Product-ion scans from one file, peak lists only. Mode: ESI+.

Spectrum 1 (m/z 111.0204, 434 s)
87.005	100
77.999	81
88.005	20
90.008	7
72.937	5
99.014	4
68.994	4

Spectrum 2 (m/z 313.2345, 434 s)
313.233	100
57.071	1

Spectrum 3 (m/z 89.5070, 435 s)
72.045	100
72.081	18
73.048	3

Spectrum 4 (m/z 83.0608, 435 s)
83.061	100
56.050	42
55.055	34

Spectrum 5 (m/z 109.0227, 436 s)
77.999	100
87.005	81
80.050	26
77.002	12
86.007	12
93.057	5
81.070	4
67.055	4
81.053	3

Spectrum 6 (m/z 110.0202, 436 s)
77.999	100
87.005	83
110.020	4
88.005	4
68.994	3

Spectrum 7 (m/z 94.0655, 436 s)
94.066	100
67.055	1

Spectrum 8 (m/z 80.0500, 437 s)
80.050	100
53.039	1

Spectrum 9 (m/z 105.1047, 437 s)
60.081	100
61.085	9
58.066	7

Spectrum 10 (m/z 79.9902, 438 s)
53.039	100

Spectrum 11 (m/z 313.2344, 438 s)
313.233	100
57.070	1

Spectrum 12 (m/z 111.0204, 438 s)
87.005	100
77.999	89
88.005	24
90.009	7
72.938	4
99.014	4
68.994	4
79.000	4
111.021	4
89.002	3

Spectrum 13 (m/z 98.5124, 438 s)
70.066	100
57.045	74
58.066	63
57.070	61
71.061	59
56.050	59

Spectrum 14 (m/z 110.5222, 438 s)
87.005	100
77.999	96
88.005	8

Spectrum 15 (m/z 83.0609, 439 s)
83.061	100
56.050	38
55.055	15

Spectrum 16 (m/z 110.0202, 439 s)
77.999	100
87.005	93
110.020	5
88.004	4
72.938	3

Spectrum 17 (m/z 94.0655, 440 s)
94.066	100
67.055	1

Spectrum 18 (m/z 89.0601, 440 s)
72.045	100
58.066	9
72.081	8
60.082	7
70.066	5
59.073	4
89.062	3

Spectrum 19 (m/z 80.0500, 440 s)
80.050	100
53.039	1

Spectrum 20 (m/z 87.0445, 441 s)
71.074	100
87.045	96
56.050	10
70.066	8
72.077	5
58.066	4

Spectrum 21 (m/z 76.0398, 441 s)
76.040	100
60.077	86
59.069	83
58.066	48
59.037	32
59.074	31
58.029	19
61.084	8

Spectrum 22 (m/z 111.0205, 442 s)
87.005	100
77.999	94
88.005	24
90.009	7
99.014	4
72.937	4
68.994	4
79.000	3
89.002	3

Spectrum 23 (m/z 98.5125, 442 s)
57.046	100
70.066	88
81.070	84
74.061	66

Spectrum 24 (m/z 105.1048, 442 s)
60.081	100
58.066	8
61.085	6

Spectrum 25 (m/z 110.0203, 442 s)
77.999	100
87.005	99
110.020	4
88.005	4
68.994	3

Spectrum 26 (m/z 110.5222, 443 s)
77.999	100
87.005	95
88.004	9
68.994	3

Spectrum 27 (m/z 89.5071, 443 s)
72.045	100
72.081	16
73.048	3

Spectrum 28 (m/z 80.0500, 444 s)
80.050	100
53.039	1

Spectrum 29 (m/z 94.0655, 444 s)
94.066	100
67.055	1

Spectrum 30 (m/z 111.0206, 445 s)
87.005	100
78.000	88
88.005	18
90.009	6
72.938	5
99.014	4
68.994	3

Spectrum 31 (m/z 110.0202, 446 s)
77.999	100
87.005	98
110.020	5
72.938	3
88.005	3
77.002	3
68.994	3

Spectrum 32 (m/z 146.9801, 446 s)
87.045	100
123.965	7
88.048	7
60.082	6

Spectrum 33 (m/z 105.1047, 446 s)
60.081	100
58.066	7
61.085	7
59.074	3

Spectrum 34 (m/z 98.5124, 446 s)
57.070	100
81.045	100
70.066	68

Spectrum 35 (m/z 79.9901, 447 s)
53.039	100

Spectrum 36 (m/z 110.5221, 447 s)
77.999	100
87.005	98
88.005	10
90.009	3
68.994	3

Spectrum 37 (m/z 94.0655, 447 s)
94.066	100
67.055	1

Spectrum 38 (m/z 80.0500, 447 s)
80.050	100
53.039	1

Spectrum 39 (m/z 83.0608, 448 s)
83.061	100
55.055	19
56.050	17
72.477	2
72.803	2
58.493	2
65.615	2

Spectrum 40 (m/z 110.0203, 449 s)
87.005	100
77.999	94
110.020	10
67.055	4
68.994	4
88.005	3

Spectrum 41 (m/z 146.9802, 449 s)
87.045	100
123.964	10
88.048	8
60.082	6

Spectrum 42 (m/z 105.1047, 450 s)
60.081	100
58.066	9
61.085	8
59.073	3

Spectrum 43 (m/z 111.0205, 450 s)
87.005	100
77.999	82
88.005	21
90.009	5
68.994	4
89.002	4
72.938	4
78.999	4

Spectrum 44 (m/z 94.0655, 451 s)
94.066	100
67.055	1

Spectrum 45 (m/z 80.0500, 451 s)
80.050	100
53.039	1

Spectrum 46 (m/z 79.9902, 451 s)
53.039	100

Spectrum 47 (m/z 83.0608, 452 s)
83.061	100
56.050	24
55.055	13
57.071	2
64.921	2

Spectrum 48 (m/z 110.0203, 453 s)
87.005	100
77.999	100
110.020	10
88.004	4
67.055	4
90.009	3
77.002	3

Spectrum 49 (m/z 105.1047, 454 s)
60.081	100
58.066	8
61.085	8

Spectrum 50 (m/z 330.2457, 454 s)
226.254	100
330.244	72
69.070	61
87.026	53
284.242	53
95.086	50
81.070	49
83.086	48
76.022	35
55.055	34
67.055	31
97.101	28
58.996	28
109.102	27

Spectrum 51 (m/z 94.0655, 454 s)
94.066	100
67.055	1

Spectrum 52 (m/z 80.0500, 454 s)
80.050	100
53.039	1

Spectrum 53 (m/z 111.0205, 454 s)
87.005	100
77.999	95
88.005	22
90.009	7
72.938	4
99.014	3

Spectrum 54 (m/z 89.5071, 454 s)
72.045	100
72.081	15
73.048	4

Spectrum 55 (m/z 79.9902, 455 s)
53.039	100

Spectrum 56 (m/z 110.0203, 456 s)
87.005	100
77.999	91
110.020	8
88.005	4
68.994	3

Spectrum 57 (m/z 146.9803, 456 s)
87.045	100
123.964	14
88.048	7
60.082	6
105.954	3

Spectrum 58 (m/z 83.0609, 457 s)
83.061	100
56.050	30
55.055	17

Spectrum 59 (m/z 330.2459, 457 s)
226.254	100
330.244	65
69.070	63
95.086	54
284.242	53
83.086	52
87.026	51
81.070	49
76.022	35
55.055	33
97.102	30
67.055	29
58.996	28
109.102	28

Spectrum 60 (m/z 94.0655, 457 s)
94.066	100
67.055	2

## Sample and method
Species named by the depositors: Rattus norvegicus
Instrument: Thermo Q Exactive HF-X Orbitrap
Sample: method: positive ion mode, reversed phase HSS T3; material: Rat H9C2 cell line; chromatography: Reversed phase; ACQUITY UPLC HSS T3 (100 x 2.1mm,1.8um)
Title: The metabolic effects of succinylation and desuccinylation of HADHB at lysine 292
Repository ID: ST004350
